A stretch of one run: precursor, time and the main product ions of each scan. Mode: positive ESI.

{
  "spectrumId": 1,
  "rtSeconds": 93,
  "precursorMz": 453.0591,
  "peak_list": [[120.0793, 8], [162.0553, 19], [166.0873, 7], [174.0244, 9], [200.0023, 9], [202.0150, 25], [203.0186, 6], [208.0611, 6], [220.0262, 14], [238.0357, 8], [246.0058, 100], [247.0093, 16], [256.0451, 7], [264.0168, 88], [265.0200, 16], [266.0304, 6], [273.0222, 11], [282.0293, 77], [283.0275, 14], [300.0411, 7], [453.0595, 16]]
}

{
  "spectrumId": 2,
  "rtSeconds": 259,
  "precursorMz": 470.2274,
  "peak_list": [[135.1178, 10], [137.0633, 5], [139.0495, 7], [180.1024, 11], [331.0435, 6], [345.1456, 100], [346.1449, 29], [468.3032, 5]]
}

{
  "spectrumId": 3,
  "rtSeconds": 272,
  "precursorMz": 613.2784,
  "peak_list": [[142.9373, 56], [144.9326, 4], [167.0697, 6], [180.1012, 8], [181.0504, 4], [181.1046, 3], [203.1773, 3], [303.1688, 3], [435.2412, 3], [447.2500, 3], [527.2096, 4], [546.2109, 3], [611.2631, 6], [611.3483, 3], [613.2764, 100]]
}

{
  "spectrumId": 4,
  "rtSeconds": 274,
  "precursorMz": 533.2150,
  "peak_list": [[142.9377, 100], [143.9392, 1], [144.9351, 4], [160.9497, 3], [161.1313, 1], [215.1772, 1], [355.2599, 3], [397.2077, 2], [399.2267, 2], [413.2226, 1], [413.2640, 16], [414.2669, 6], [415.2343, 2], [417.2373, 29], [418.2397, 8], [433.2218, 1], [435.2515, 6], [436.2571, 2], [495.1765, 2], [513.1792, 1], [531.1924, 3], [533.2156, 18]]
}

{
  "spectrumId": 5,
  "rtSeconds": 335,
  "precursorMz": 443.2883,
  "peak_list": [[131.0845, 9], [149.1306, 5], [153.1004, 6], [425.2732, 6], [443.2859, 100]]
}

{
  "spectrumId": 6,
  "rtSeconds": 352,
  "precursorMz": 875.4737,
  "peak_list": [[875.4769, 100]]
}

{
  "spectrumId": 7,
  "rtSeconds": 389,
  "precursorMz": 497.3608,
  "peak_list": [[135.1141, 4], [147.1161, 7], [207.0631, 4], [439.3610, 5], [497.3595, 100]]
}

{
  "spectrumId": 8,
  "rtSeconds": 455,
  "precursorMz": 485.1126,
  "peak_list": [[217.1319, 6], [219.1103, 16], [245.1234, 8], [319.1169, 8], [335.1923, 5], [343.2111, 5], [375.1765, 6], [485.1123, 100]]
}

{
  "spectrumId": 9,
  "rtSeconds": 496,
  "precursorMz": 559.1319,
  "peak_list": [[559.1298, 100], [559.4191, 16], [559.5170, 5]]
}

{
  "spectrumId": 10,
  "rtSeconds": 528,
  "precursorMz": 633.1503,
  "peak_list": [[181.0847, 2], [184.8894, 2], [223.0650, 2], [311.2940, 3], [329.2423, 2], [355.0664, 2], [357.0655, 6], [633.1496, 100]]
}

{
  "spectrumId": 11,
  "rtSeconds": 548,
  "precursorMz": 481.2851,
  "peak_list": [[90.9748, 3], [184.8874, 10], [481.2839, 100]]
}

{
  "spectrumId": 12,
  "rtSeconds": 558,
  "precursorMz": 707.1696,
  "peak_list": [[184.0735, 21], [184.8898, 6], [185.0813, 3], [200.9514, 4], [216.9194, 2], [226.9526, 2], [232.9099, 2], [282.2773, 2], [320.8714, 2], [427.3105, 4], [707.1707, 100]]
}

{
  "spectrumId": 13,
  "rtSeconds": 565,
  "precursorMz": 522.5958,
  "peak_list": [[123.0391, 4], [158.9621, 3], [184.8893, 10], [185.8866, 3], [216.9202, 5], [320.8635, 5], [481.2819, 6], [482.2865, 3], [522.5989, 100]]
}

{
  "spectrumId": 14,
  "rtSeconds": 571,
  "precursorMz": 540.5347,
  "peak_list": [[88.0743, 5], [90.9735, 6], [140.0679, 5], [184.8885, 8], [200.9513, 26], [226.9496, 5], [256.2632, 75], [257.2637, 14], [274.2697, 5], [281.2993, 5], [282.2789, 17], [283.2614, 26], [284.2929, 27], [285.2946, 5], [311.2946, 67], [312.2976, 19], [499.2749, 75], [500.2751, 38], [501.3054, 4], [537.6158, 7], [538.5941, 9], [540.5378, 100]]
}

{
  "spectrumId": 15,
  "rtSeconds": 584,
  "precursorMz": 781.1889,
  "peak_list": [[158.9617, 3], [184.8866, 3], [216.9229, 8], [226.9493, 9], [320.8597, 3], [352.8085, 4], [779.5557, 2], [781.1871, 100]]
}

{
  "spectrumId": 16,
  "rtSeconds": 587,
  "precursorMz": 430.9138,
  "peak_list": [[90.9763, 12], [158.9641, 27], [182.8906, 3], [184.8876, 16], [185.8905, 3], [226.9486, 11], [371.1600, 3], [429.3310, 100]]
}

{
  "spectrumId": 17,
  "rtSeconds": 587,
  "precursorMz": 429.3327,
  "peak_list": [[90.9761, 30], [158.9631, 31], [184.8884, 14], [226.9464, 11], [311.2952, 5], [427.2416, 6], [427.3028, 6], [429.3306, 100]]
}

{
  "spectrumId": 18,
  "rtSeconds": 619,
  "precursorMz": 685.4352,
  "peak_list": [[80.9467, 7], [90.9749, 9], [158.9617, 22], [181.0839, 6], [197.0758, 7], [200.9516, 8], [216.9218, 41], [218.9146, 8], [226.9524, 25], [619.5901, 7], [682.4536, 11], [683.4496, 8], [683.5385, 6], [685.4329, 100]]
}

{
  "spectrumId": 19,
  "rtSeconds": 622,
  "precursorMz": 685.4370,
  "peak_list": [[80.9473, 4], [90.9772, 7], [140.0679, 5], [158.9624, 17], [200.9514, 8], [216.9215, 30], [218.9188, 14], [226.9500, 30], [410.8546, 5], [682.4662, 15], [683.1323, 6], [683.5471, 4], [685.4365, 100]]
}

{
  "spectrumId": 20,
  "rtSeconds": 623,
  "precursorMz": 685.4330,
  "peak_list": [[80.9478, 7], [90.9733, 6], [158.9646, 8], [216.9228, 37], [218.9198, 8], [226.9516, 32], [243.9393, 5], [352.8950, 7], [682.1306, 15], [682.4622, 17], [682.8005, 14], [683.1336, 5], [683.4424, 5], [683.5820, 6], [685.4333, 100]]
}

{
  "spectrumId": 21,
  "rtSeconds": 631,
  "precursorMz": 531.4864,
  "peak_list": [[90.9761, 8], [123.0402, 1], [158.9638, 10], [200.9523, 6], [205.0406, 1], [226.9494, 7], [529.4081, 3], [529.4555, 2], [531.4845, 100]]
}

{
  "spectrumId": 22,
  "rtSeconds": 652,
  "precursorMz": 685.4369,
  "peak_list": [[226.9514, 1], [685.4366, 100]]
}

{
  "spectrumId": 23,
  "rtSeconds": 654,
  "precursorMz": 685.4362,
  "peak_list": [[685.4364, 100]]
}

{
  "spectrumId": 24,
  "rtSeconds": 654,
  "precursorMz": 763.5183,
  "peak_list": [[90.9753, 3], [101.0701, 100], [102.0741, 4], [158.9638, 7], [200.9527, 4], [216.9206, 12], [218.9197, 5], [226.9495, 25], [230.9793, 2], [352.8969, 6], [362.9251, 3], [420.8854, 8], [430.9138, 2]]
}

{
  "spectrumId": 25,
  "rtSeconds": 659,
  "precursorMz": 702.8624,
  "peak_list": [[90.9749, 7], [158.9632, 24], [195.1032, 2], [200.9507, 5], [206.8952, 2], [226.9505, 100], [228.9534, 3], [294.9385, 7], [362.9258, 18], [430.9150, 6]]
}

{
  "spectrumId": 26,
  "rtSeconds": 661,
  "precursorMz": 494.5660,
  "peak_list": [[80.9458, 4], [90.9756, 33], [123.0408, 5], [156.9883, 6], [158.9631, 63], [162.9964, 4], [226.9505, 34], [237.1067, 7], [307.1508, 5], [492.3151, 4], [494.5650, 100]]
}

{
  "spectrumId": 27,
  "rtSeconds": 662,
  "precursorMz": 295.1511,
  "peak_list": [[90.9752, 100], [91.9804, 5], [158.9642, 33], [179.0677, 12], [195.0958, 5], [226.9515, 7], [237.1087, 12], [293.1345, 9]]
}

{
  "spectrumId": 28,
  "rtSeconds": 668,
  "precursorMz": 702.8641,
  "peak_list": [[90.9764, 4], [158.9635, 17], [175.9540, 2], [200.9501, 2], [216.9235, 4], [226.9504, 100], [227.9521, 6], [294.9398, 6], [336.9281, 2], [362.9250, 20], [421.2191, 2], [430.9141, 9]]
}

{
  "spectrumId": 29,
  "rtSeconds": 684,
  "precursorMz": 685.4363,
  "peak_list": [[123.0392, 1], [158.9647, 3], [200.9532, 1], [216.9190, 4], [218.9205, 2], [226.9500, 8], [343.2219, 2], [559.5120, 1], [683.4316, 2], [683.6391, 1], [685.4351, 100]]
}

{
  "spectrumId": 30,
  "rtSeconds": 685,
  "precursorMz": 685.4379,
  "peak_list": [[158.9647, 2], [216.9210, 4], [226.9519, 8], [295.1501, 1], [343.2198, 1], [345.2373, 1], [683.3513, 1], [683.4266, 1], [683.4737, 1], [683.6157, 2], [685.4365, 100]]
}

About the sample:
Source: Mus musculus
MS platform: maXis
Treatment: Salmonella infection
Sex: female
Material: feces
Extract: 50% methanol
Health: unhealthy (Salmonella infected)
Time: day 11
Method: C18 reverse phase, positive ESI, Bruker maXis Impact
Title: SEED - Mouse Fecal Samples
Keywords: mouse, fecal, CMI, SEED
